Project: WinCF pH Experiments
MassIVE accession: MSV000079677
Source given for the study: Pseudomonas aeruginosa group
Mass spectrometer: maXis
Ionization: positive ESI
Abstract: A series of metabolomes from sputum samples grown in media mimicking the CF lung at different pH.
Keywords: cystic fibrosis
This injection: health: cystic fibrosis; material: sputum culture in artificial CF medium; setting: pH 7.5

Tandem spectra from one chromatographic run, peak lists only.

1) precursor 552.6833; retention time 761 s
67.030 , 1252
152.100 , 1104
166.865 , 1677
185.157 , 1061
226.283 , 2825
230.289 , 1338
242.282 , 1295
254.186 , 1104
254.317 , 10000
264.316 , 1635
268.334 , 4841
286.352 , 1274
299.350 , 1486
310.332 , 1338
311.344 , 1252
332.101 , 1104
337.364 , 1146
400.057 , 1210
487.446 , 1061
521.658 , 1741
524.045 , 1316
524.578 , 1083
534.637 , 1040
536.888 , 1252
550.677 , 1061
550.695 , 3037
552.686 , 2888

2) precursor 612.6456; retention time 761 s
111.140 , 1213
115.100 , 1149
127.129 , 1234
138.158 , 1426
149.061 , 1340
149.151 , 1191
206.927 , 1277
239.271 , 1979
240.272 , 1595
246.193 , 1191
247.286 , 1107
259.157 , 1362
265.285 , 1766
282.348 , 2128
286.316 , 1298
289.327 , 1340
293.300 , 1320
311.292 , 1191
313.317 , 10000
313.379 , 1255
314.321 , 3618
318.172 , 1320
321.347 , 1128
330.368 , 1149
339.337 , 3574
339.388 , 1617
340.346 , 1149
356.107 , 1191
369.358 , 1404
482.591 , 2426
512.654 , 1447
522.654 , 1149
539.669 , 1489
567.557 , 1149
567.681 , 1191
578.595 , 1128

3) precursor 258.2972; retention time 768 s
50.959 , 1218
101.009 , 558
108.054 , 880
109.084 , 812
128.060 , 1100
133.089 , 829
146.068 , 1117
147.079 , 2876
147.108 , 931
147.132 , 846
149.147 , 778
160.078 , 981
166.066 , 914
172.088 , 762
174.120 , 829
175.074 , 10000
175.113 , 1015
176.080 , 2133
180.093 , 643
180.876 , 643
186.058 , 964
186.074 , 1523
188.083 , 1997
189.090 , 1438
190.104 , 795
199.125 , 1032
202.101 , 914
212.127 , 846
218.150 , 694
227.152 , 795
256.197 , 491

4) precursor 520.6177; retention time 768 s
62.069 , 1327
109.111 , 2109
120.992 , 1351
124.101 , 1208
173.038 , 1161
186.830 , 1375
231.980 , 1967
233.172 , 1398
242.268 , 1541
254.301 , 1682
256.276 , 1232
256.311 , 1541
264.305 , 1825
265.273 , 1493
268.314 , 3721
270.295 , 1114
270.324 , 3555
271.327 , 1351
282.333 , 1730
293.238 , 1398
319.246 , 1208
340.835 , 1445
373.300 , 1327
387.176 , 1327
415.745 , 1138
448.508 , 1256
464.560 , 1304
474.261 , 1493
482.565 , 3508
498.187 , 1114
501.489 , 1185
503.664 , 1398
506.608 , 1445
518.308 , 1279
518.596 , 4148
520.618 , 10000

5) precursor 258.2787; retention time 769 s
91.052 , 1453
106.069 , 768
123.078 , 1121
131.047 , 1141
132.963 , 872
136.981 , 768
140.054 , 1100
146.054 , 1162
147.070 , 1017
159.176 , 809
161.110 , 851
164.068 , 1017
172.095 , 1017
173.105 , 892
174.930 , 1038
175.017 , 1992
175.063 , 10000
176.069 , 1847
182.122 , 1536
184.102 , 1141
186.061 , 2034
186.228 , 913
188.076 , 1204
189.073 , 1183
189.133 , 747
190.081 , 1328
198.125 , 768
199.117 , 1141
200.091 , 1287
200.133 , 1287
202.047 , 892
213.998 , 706
216.088 , 1038
217.265 , 996
227.137 , 1141
233.894 , 664

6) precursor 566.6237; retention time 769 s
123.118 , 1483
141.170 , 1508
177.087 , 1436
254.284 , 2632
256.273 , 1531
258.265 , 1339
264.269 , 1196
265.279 , 1436
266.260 , 1388
268.306 , 1220
282.281 , 1244
282.317 , 10000
283.325 , 1220
286.305 , 2512
302.305 , 1747
311.307 , 1914
325.330 , 1436
444.362 , 1411
464.518 , 2106
478.530 , 1339
482.533 , 2057
492.556 , 2368
506.568 , 1436
507.492 , 1292
510.456 , 1483
510.564 , 2917
520.585 , 3494
521.594 , 1770
521.659 , 1316
546.496 , 1339
549.590 , 1364
550.562 , 1962
551.566 , 1747
551.713 , 1411
564.623 , 2273
566.616 , 6147

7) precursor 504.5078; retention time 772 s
111.113 , 1686
127.069 , 1573
153.093 , 1461
155.109 , 1265
165.106 , 1124
206.922 , 1152
209.144 , 1545
220.969 , 1180
256.251 , 1573
264.214 , 2051
276.218 , 1265
277.147 , 1461
282.277 , 1039
292.313 , 1293
293.163 , 1265
322.303 , 1208
329.700 , 1152
331.919 , 1293
333.239 , 1545
343.112 , 1293
345.199 , 1039
355.303 , 1293
437.231 , 1461
458.392 , 1377
459.222 , 1377
460.348 , 1011
470.463 , 1433
474.360 , 1321
477.519 , 1770
501.472 , 1068
501.504 , 1321
501.804 , 2303
502.423 , 1124
502.490 , 1124
502.526 , 1011
504.506 , 10000

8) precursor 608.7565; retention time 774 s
100.125 , 1351
112.047 , 946
116.087 , 1062
121.116 , 946
123.130 , 984
218.119 , 1139
264.299 , 1969
268.330 , 1699
269.331 , 1216
282.352 , 10000
283.352 , 2954
284.332 , 2394
285.325 , 1158
286.033 , 965
305.076 , 908
305.215 , 1216
317.364 , 984
325.375 , 1274
327.397 , 984
328.357 , 984
332.133 , 908
339.301 , 984
356.305 , 1062
377.053 , 1158
510.791 , 1467
520.596 , 965
520.661 , 3030
521.654 , 1371
522.696 , 1042
538.657 , 2124
538.704 , 965
548.683 , 1004
553.662 , 984
590.701 , 1294
591.710 , 946
608.749 , 946

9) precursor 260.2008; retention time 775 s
93.079 , 825
125.093 , 1031
130.080 , 674
131.093 , 784
132.957 , 963
144.100 , 935
145.126 , 812
146.081 , 977
147.087 , 1086
151.170 , 812
155.101 , 770
158.084 , 853
162.065 , 660
164.134 , 784
172.101 , 646
174.079 , 1155
175.039 , 784
175.087 , 10000
176.090 , 1609
176.121 , 701
176.143 , 1554
184.122 , 922
185.138 , 963
186.080 , 729
188.100 , 1650
189.101 , 1637
192.124 , 715
198.108 , 743
198.130 , 757
200.140 , 935
202.116 , 757
203.134 , 894
207.164 , 757
214.150 , 701
216.157 , 1306
260.201 , 6353

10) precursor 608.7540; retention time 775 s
95.102 , 885
100.128 , 726
101.057 , 872
114.144 , 833
153.073 , 634
177.133 , 911
185.170 , 660
189.176 , 819
198.884 , 634
223.112 , 660
226.286 , 779
264.302 , 2246
282.310 , 925
282.354 , 10000
284.335 , 2681
285.294 , 819
293.328 , 634
310.384 , 779
314.376 , 660
324.397 , 726
345.186 , 687
399.266 , 687
402.187 , 833
482.666 , 674
487.569 , 660
511.621 , 819
520.649 , 1361
520.760 , 648
524.631 , 766
538.653 , 925
539.686 , 674
562.653 , 872
572.656 , 687
588.139 , 700
605.654 , 674
608.759 , 1942

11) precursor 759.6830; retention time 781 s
101.855 , 1139
111.112 , 917
125.091 , 887
135.124 , 1036
146.984 , 769
151.149 , 1080
165.187 , 740
184.074 , 10000
185.074 , 754
207.990 , 769
211.126 , 754
216.951 , 740
221.129 , 725
223.107 , 695
286.272 , 784
295.951 , 740
301.061 , 902
333.977 , 814
381.996 , 814
400.904 , 710
474.397 , 769
482.535 , 1361
483.539 , 740
487.440 , 725
494.563 , 3167
497.577 , 932
510.570 , 740
511.549 , 947
517.515 , 887
518.549 , 725
538.606 , 754
558.498 , 710
577.528 , 1139
632.529 , 799
702.619 , 977
759.675 , 2471

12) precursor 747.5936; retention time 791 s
104.105 , 518
121.097 , 229
124.998 , 442
126.057 , 263
128.864 , 234
144.835 , 221
158.963 , 217
178.117 , 289
184.072 , 10000
184.208 , 238
185.073 , 1440
186.074 , 692
226.944 , 217
242.927 , 246
265.256 , 229
267.159 , 234
268.278 , 272
305.703 , 229
341.299 , 212
349.203 , 246
352.901 , 268
368.225 , 217
379.315 , 259
408.332 , 221
488.879 , 225
494.558 , 221
495.567 , 255
604.513 , 280
605.552 , 1368
606.549 , 433
607.551 , 361
609.631 , 229
684.495 , 217
684.645 , 238
707.484 , 268
744.578 , 229

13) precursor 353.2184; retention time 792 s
107.094 , 668
124.085 , 1715
125.092 , 971
134.065 , 1017
137.072 , 714
141.945 , 865
147.088 , 622
148.027 , 880
148.086 , 3413
149.088 , 820
150.999 , 941
157.105 , 1002
174.087 , 668
188.035 , 804
189.086 , 820
189.119 , 743
189.152 , 1032
199.088 , 622
216.918 , 622
226.938 , 743
230.140 , 10000
231.127 , 820
232.139 , 1047
233.228 , 804
242.102 , 1032
253.140 , 971
254.135 , 956
255.125 , 834
271.167 , 714
273.171 , 728
278.130 , 895
279.123 , 926
282.163 , 1183
295.164 , 622
296.152 , 941
307.186 , 622
